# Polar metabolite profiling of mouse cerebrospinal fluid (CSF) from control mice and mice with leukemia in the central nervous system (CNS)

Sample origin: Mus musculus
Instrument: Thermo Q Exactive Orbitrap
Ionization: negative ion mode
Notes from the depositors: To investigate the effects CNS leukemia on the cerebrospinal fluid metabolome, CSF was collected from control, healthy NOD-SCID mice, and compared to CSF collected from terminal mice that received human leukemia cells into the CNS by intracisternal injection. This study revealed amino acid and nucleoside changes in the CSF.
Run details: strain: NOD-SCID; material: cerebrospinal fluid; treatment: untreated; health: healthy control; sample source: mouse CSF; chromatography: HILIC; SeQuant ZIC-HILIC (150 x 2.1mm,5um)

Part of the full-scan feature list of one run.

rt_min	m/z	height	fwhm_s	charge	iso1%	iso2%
10.66	426.983	1.0e6	8	1	15	-
10.66	242.031	1.0e6	12	1	22	-
10.66	99.056	9.2e5	27	-	-	-
10.66	251.041	8.4e5	22	-	-	-
10.66	444.060	7.0e5	8	1	40	-
10.66	458.040	4.2e5	13	-	-	-
10.66	72.046	3.7e5	8	-	-	-
10.68	232.046	7.6e5	16	-	-	-
10.68	305.033	4.2e5	11	-	-	-
10.69	197.996	4.5e5	13	-	-	-
10.71	394.032	4.5e6	10	-	-	-
10.71	369.032	2.5e6	11	1	18	17
10.71	385.027	2.5e6	11	1	18	-
10.71	228.052	2.4e6	13	-	-	-
10.71	396.972	2.0e6	15	-	-	-
10.71	98.025	1.5e6	53	-	-	-
10.71	365.017	1.5e6	21	-	-	-
10.71	387.043	1.4e6	8	1	12	-
10.71	410.988	1.1e6	8	-	-	-
10.71	203.001	8.3e5	21	-	-	-
10.71	137.036	7.7e5	8	-	-	-
10.71	408.972	6.9e5	11	1	28	-
10.71	460.901	5.6e5	5	-	-	-
10.71	95.980	5.5e5	32	-	-	-
10.71	286.920	3.9e5	11	-	-	-
10.73	312.094	4.7e5	8	-	-	-
10.74	105.023	2.6e6	21	-	-	-
10.74	307.067	2.0e6	13	1	16	-
10.74	105.016	1.6e6	8	-	-	-
10.74	363.026	1.6e6	15	1	17	-
10.74	337.041	1.2e6	13	1	9	-
10.74	172.025	1.0e6	22	-	-	-
10.74	290.020	9.3e5	15	-	-	-
10.74	105.015	8.5e5	24	-	-	-
10.74	458.903	7.9e5	10	-	-	-
10.74	246.030	7.7e5	3	-	-	-
10.74	363.039	7.3e5	16	-	-	-
10.74	131.015	5.7e5	11	-	-	-
10.74	364.992	4.9e5	3	-	-	-
10.74	280.978	4.8e5	14	-	-	-
10.74	362.029	4.6e5	14	-	-	-
10.74	248.050	4.5e5	4	-	-	-
10.74	147.056	4.2e5	30	-	-	-
10.74	177.031	3.9e5	19	-	-	-
10.74	333.028	3.8e5	11	-	-	-
10.76	376.998	7.3e5	16	-	-	-
10.76	407.009	5.1e5	25	-	-	-
10.77	187.025	1.5e6	21	-	-	-
10.77	274.981	8.0e5	16	-	-	-
10.77	333.060	6.7e5	11	-	-	-
10.77	164.035	5.6e5	8	-	-	-
10.77	362.971	4.8e5	8	-	-	-
10.77	151.994	3.8e5	13	-	-	-
10.79	348.026	2.5e6	17	-	-	-
10.79	247.027	2.4e6	15	-	-	-
10.79	78.959	1.7e6	18	-	-	-
10.79	476.939	1.1e6	8	1	9	-
10.79	378.962	9.1e5	4	-	-	-
10.79	257.982	8.2e5	4	-	-	-
10.79	197.977	7.1e5	10	-	-	-
10.79	153.019	7.1e5	21	-	-	-
10.79	174.947	6.3e5	16	-	-	-
10.79	264.073	6.3e5	18	-	-	-
10.79	163.061	5.6e5	27	-	-	-
10.79	556.974	4.5e5	11	-	-	-
10.79	307.008	4.0e5	8	-	-	-
10.79	132.946	3.8e5	10	-	-	-
10.81	291.017	3.5e6	16	-	-	-
10.82	107.024	2.9e6	22	-	-	-
10.82	219.032	2.6e6	16	-	-	-
10.82	194.947	9.9e5	13	-	-	-
10.82	105.048	9.6e5	14	-	-	-
10.82	218.036	6.7e5	13	-	-	-
10.82	104.990	5.0e5	13	-	-	-
10.82	200.986	4.6e5	11	-	-	-
10.82	90.752	4.3e5	13	-	-	-
10.82	363.187	4.3e5	8	-	-	-
10.82	275.021	3.8e5	10	-	-	-
10.82	437.038	3.8e5	14	-	-	-
10.85	237.025	3.2e6	10	1	7	-
10.85	105.016	1.8e6	14	-	-	-
10.85	318.015	1.7e6	11	-	-	-
10.85	350.026	1.2e6	16	1	28	-
10.85	231.015	6.3e5	10	-	-	-
10.85	176.936	6.1e5	10	-	-	-
10.85	304.992	5.8e5	11	-	-	-
10.85	170.046	5.7e5	11	-	-	-
10.85	139.051	5.3e5	32	-	-	-
10.85	495.043	4.2e5	8	-	-	-
10.86	273.073	6.4e5	8	-	-	-
10.87	193.035	4.1e6	25	-	-	-
10.87	407.084	2.6e6	19	1	18	-
10.87	198.986	1.1e6	21	-	-	-
10.87	414.051	1.1e6	16	-	-	-
10.87	522.976	1.1e6	14	-	-	-
10.87	345.058	9.7e5	8	-	-	-
10.87	334.019	8.1e5	8	-	-	-
10.87	255.015	7.5e5	19	-	-	-
10.87	104.991	6.9e5	21	-	-	-
10.87	507.044	6.5e5	11	-	-	-
